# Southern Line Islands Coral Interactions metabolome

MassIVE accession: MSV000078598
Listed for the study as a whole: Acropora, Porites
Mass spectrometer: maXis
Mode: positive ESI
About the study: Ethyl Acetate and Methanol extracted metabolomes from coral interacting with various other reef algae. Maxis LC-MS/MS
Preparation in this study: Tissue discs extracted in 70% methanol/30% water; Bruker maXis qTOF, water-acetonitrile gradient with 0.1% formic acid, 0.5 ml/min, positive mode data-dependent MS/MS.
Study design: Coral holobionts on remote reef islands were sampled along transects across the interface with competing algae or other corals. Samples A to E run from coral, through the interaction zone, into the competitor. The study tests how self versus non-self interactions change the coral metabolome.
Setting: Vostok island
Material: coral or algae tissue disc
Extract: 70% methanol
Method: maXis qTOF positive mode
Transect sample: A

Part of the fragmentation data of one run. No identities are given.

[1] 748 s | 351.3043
ion 69.060: 63,
ion 122.136: 41,
ion 163.132: 42,
ion 167.158: 41,
ion 179.928: 36,
ion 209.150: 41,
ion 231.176: 38,
ion 233.208: 44,
ion 271.297: 57,
ion 273.245: 43,
ion 283.198: 41,
ion 333.313: 38,
ion 334.273: 36,
ion 349.305: 100

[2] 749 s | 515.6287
ion 108.001: 33,
ion 125.073: 41,
ion 168.096: 37,
ion 173.077: 34,
ion 179.051: 34,
ion 217.005: 61,
ion 219.173: 39,
ion 240.088: 34,
ion 269.301: 41,
ion 445.526: 54,
ion 449.409: 53,
ion 513.529: 50,
ion 513.577: 77,
ion 515.623: 100

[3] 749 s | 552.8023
ion 175.191: 31,
ion 225.186: 27,
ion 235.180: 32,
ion 271.212: 29,
ion 289.043: 30,
ion 311.290: 33,
ion 360.271: 27,
ion 371.295: 27,
ion 464.681: 42,
ion 506.735: 31,
ion 507.742: 28,
ion 520.761: 39,
ion 534.754: 29,
ion 550.823: 100

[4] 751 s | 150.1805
ion 80.076: 28,
ion 93.093: 31,
ion 105.992: 29,
ion 106.101: 25,
ion 107.103: 26,
ion 118.105: 31,
ion 119.104: 81,
ion 120.122: 38,
ion 121.123: 73,
ion 130.111: 35,
ion 133.124: 100,
ion 134.099: 28,
ion 134.145: 71,
ion 135.150: 66

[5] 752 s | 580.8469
ion 108.008: 43,
ion 159.019: 70,
ion 227.033: 65,
ion 243.014: 48,
ion 244.030: 48,
ion 333.900: 46,
ion 422.374: 39,
ion 492.725: 100,
ion 493.726: 63,
ion 510.742: 39,
ion 524.732: 61,
ion 563.791: 48,
ion 578.572: 55,
ion 580.854: 54

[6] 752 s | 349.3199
ion 162.152: 43,
ion 169.011: 45,
ion 174.163: 41,
ion 193.160: 62,
ion 195.208: 50,
ion 201.194: 44,
ion 215.107: 50,
ion 220.177: 50,
ion 233.212: 47,
ion 235.215: 69,
ion 237.236: 47,
ion 261.279: 44,
ion 347.307: 43,
ion 347.338: 100

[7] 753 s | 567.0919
ion 137.138: 5,
ion 159.018: 37,
ion 227.032: 100,
ion 228.038: 6,
ion 435.345: 6,
ion 464.686: 10,
ion 510.732: 7,
ion 514.461: 5,
ion 563.569: 7,
ion 564.576: 6,
ion 564.806: 9,
ion 565.534: 7,
ion 565.542: 7,
ion 565.567: 10

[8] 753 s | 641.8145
ion 123.139: 15,
ion 159.019: 23,
ion 195.166: 15,
ion 227.032: 33,
ion 291.010: 18,
ion 304.337: 14,
ion 331.336: 15,
ion 369.178: 14,
ion 450.450: 15,
ion 550.781: 18,
ion 638.989: 14,
ion 639.631: 29,
ion 639.810: 20,
ion 641.813: 100

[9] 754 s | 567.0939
ion 137.179: 6,
ion 159.018: 23,
ion 192.767: 6,
ion 194.157: 5,
ion 227.029: 100,
ion 229.091: 6,
ion 243.006: 6,
ion 363.051: 8,
ion 365.315: 6,
ion 464.682: 6,
ion 511.745: 7,
ion 512.175: 6,
ion 518.776: 6,
ion 564.581: 6

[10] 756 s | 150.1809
ion 83.038: 33,
ion 103.091: 27,
ion 104.089: 39,
ion 108.117: 35,
ion 110.062: 28,
ion 118.097: 33,
ion 120.122: 59,
ion 121.113: 43,
ion 132.081: 24,
ion 133.119: 72,
ion 134.141: 63,
ion 135.150: 100,
ion 136.152: 30,
ion 150.177: 50

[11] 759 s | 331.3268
ion 91.087: 81,
ion 107.123: 88,
ion 150.180: 73,
ion 153.144: 65,
ion 159.092: 63,
ion 187.946: 100,
ion 205.151: 77,
ion 212.082: 69,
ion 243.145: 87,
ion 246.778: 33,
ion 259.234: 77,
ion 273.252: 65,
ion 298.882: 35,
ion 313.263: 52

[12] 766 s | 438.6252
ion 135.090: 58,
ion 140.100: 58,
ion 193.159: 68,
ion 195.175: 62,
ion 222.205: 65,
ion 275.236: 75,
ion 309.292: 61,
ion 311.276: 73,
ion 334.329: 69,
ion 350.371: 58,
ion 371.318: 100,
ion 377.336: 57,
ion 377.405: 62,
ion 394.394: 57

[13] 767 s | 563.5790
ion 133.143: 6,
ion 159.026: 18,
ion 227.041: 100,
ion 295.314: 5,
ion 351.318: 8,
ion 363.067: 6,
ion 407.375: 5,
ion 450.441: 6,
ion 503.498: 5,
ion 505.539: 5,
ion 510.769: 6,
ion 520.804: 6,
ion 561.588: 15,
ion 561.675: 7

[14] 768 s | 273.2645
ion 107.134: 83,
ion 110.148: 67,
ion 120.127: 55,
ion 135.061: 100,
ion 135.105: 60,
ion 138.148: 72,
ion 147.131: 67,
ion 171.171: 73,
ion 173.161: 63,
ion 185.192: 70,
ion 205.121: 85,
ion 228.252: 72,
ion 239.209: 77,
ion 271.304: 75

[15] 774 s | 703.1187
ion 159.020: 23,
ion 165.147: 6,
ion 207.216: 7,
ion 227.032: 100,
ion 228.039: 15,
ion 229.037: 6,
ion 251.296: 6,
ion 295.047: 12,
ion 363.058: 32,
ion 364.054: 7,
ion 431.074: 12,
ion 699.842: 6,
ion 700.825: 6,
ion 700.916: 7

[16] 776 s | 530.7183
ion 159.019: 100,
ion 179.148: 29,
ion 209.151: 29,
ion 227.032: 38,
ion 284.300: 30,
ion 295.250: 44,
ion 316.394: 32,
ion 359.288: 34,
ion 489.659: 30,
ion 496.523: 30,
ion 527.626: 57,
ion 528.519: 36,
ion 528.632: 43,
ion 530.725: 91

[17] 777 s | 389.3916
ion 111.119: 15,
ion 114.136: 8,
ion 124.163: 16,
ion 161.110: 8,
ion 189.056: 14,
ion 211.145: 9,
ion 235.171: 8,
ion 239.193: 8,
ion 307.277: 8,
ion 308.108: 8,
ion 343.269: 7,
ion 387.372: 16,
ion 387.410: 10,
ion 389.392: 100

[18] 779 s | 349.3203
ion 137.145: 100,
ion 144.977: 73,
ion 153.102: 62,
ion 163.130: 64,
ion 165.144: 68,
ion 179.132: 59,
ion 181.036: 73,
ion 186.193: 64,
ion 222.238: 65,
ion 235.217: 95,
ion 237.196: 92,
ion 291.259: 70,
ion 293.287: 70,
ion 347.325: 71

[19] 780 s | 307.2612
ion 102.127: 43,
ion 121.145: 43,
ion 135.053: 46,
ion 137.141: 53,
ion 143.026: 43,
ion 149.177: 42,
ion 175.177: 42,
ion 182.158: 42,
ion 196.178: 48,
ion 223.200: 44,
ion 234.162: 43,
ion 261.154: 56,
ion 289.009: 60,
ion 305.272: 100

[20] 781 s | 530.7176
ion 159.015: 23,
ion 213.926: 17,
ion 227.030: 33,
ion 252.219: 14,
ion 349.312: 16,
ion 361.404: 14,
ion 376.401: 15,
ion 377.308: 15,
ion 443.537: 21,
ion 469.528: 15,
ion 473.560: 20,
ion 528.652: 16,
ion 528.732: 28,
ion 530.711: 100

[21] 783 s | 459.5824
ion 151.127: 61,
ion 152.137: 60,
ion 193.139: 60,
ion 249.266: 57,
ion 279.215: 59,
ion 294.266: 54,
ion 303.339: 55,
ion 399.346: 73,
ion 405.331: 66,
ion 424.934: 61,
ion 426.889: 60,
ion 457.442: 59,
ion 457.491: 100,
ion 457.530: 95

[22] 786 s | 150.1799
ion 106.103: 18,
ion 108.108: 20,
ion 119.107: 25,
ion 120.123: 100,
ion 121.116: 22,
ion 121.134: 22,
ion 125.013: 23,
ion 133.131: 26,
ion 134.144: 35,
ion 135.150: 88,
ion 136.159: 23

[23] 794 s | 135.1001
ion 104.946: 26,
ion 106.104: 36,
ion 118.106: 36,
ion 120.125: 58,
ion 121.132: 100

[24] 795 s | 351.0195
ion 143.059: 35,
ion 159.058: 35,
ion 179.129: 39,
ion 188.094: 35,
ion 197.096: 38,
ion 214.996: 100,
ion 221.025: 37,
ion 287.305: 39,
ion 288.220: 48,
ion 288.991: 46,
ion 301.014: 40,
ion 318.995: 36,
ion 331.146: 37,
ion 349.313: 84

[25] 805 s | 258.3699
ion 98.007: 54,
ion 105.105: 40,
ion 107.125: 46,
ion 131.015: 43,
ion 136.972: 100,
ion 154.989: 71,
ion 157.125: 40,
ion 161.097: 37,
ion 178.010: 37,
ion 196.030: 45,
ion 198.989: 40,
ion 209.030: 39,
ion 235.029: 39,
ion 238.031: 37

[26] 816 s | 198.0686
ion 107.112: 35,
ion 113.030: 25,
ion 114.004: 27,
ion 118.962: 25,
ion 120.998: 27,
ion 122.989: 45,
ion 139.001: 63,
ion 155.017: 26,
ion 157.017: 100,
ion 158.022: 30,
ion 167.017: 45,
ion 169.022: 57,
ion 175.033: 59,
ion 187.001: 27

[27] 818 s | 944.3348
ion 181.114: 92,
ion 569.687: 100,
ion 715.426: 74,
ion 720.568: 66,
ion 723.574: 70,
ion 726.398: 60,
ion 750.882: 68,
ion 753.415: 96,
ion 768.531: 57,
ion 786.910: 72,
ion 799.929: 43,
ion 799.974: 55,
ion 808.385: 58,
ion 849.860: 64

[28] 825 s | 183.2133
ion 89.970: 25,
ion 98.995: 26,
ion 100.968: 24,
ion 101.987: 47,
ion 107.996: 27,
ion 108.983: 27,
ion 114.996: 35,
ion 117.015: 100,
ion 127.011: 56,
ion 139.017: 25,
ion 158.967: 26,
ion 159.002: 24,
ion 160.963: 49,
ion 162.978: 23

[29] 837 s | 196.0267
ion 101.998: 20,
ion 115.969: 16,
ion 116.972: 17,
ion 117.016: 20,
ion 120.993: 33,
ion 138.999: 100,
ion 140.997: 21,
ion 147.152: 22,
ion 157.024: 41,
ion 168.128: 24,
ion 175.037: 27,
ion 176.034: 20,
ion 180.041: 25,
ion 186.049: 22

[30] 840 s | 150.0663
ion 87.983: 5,
ion 107.108: 100,
ion 134.986: 23
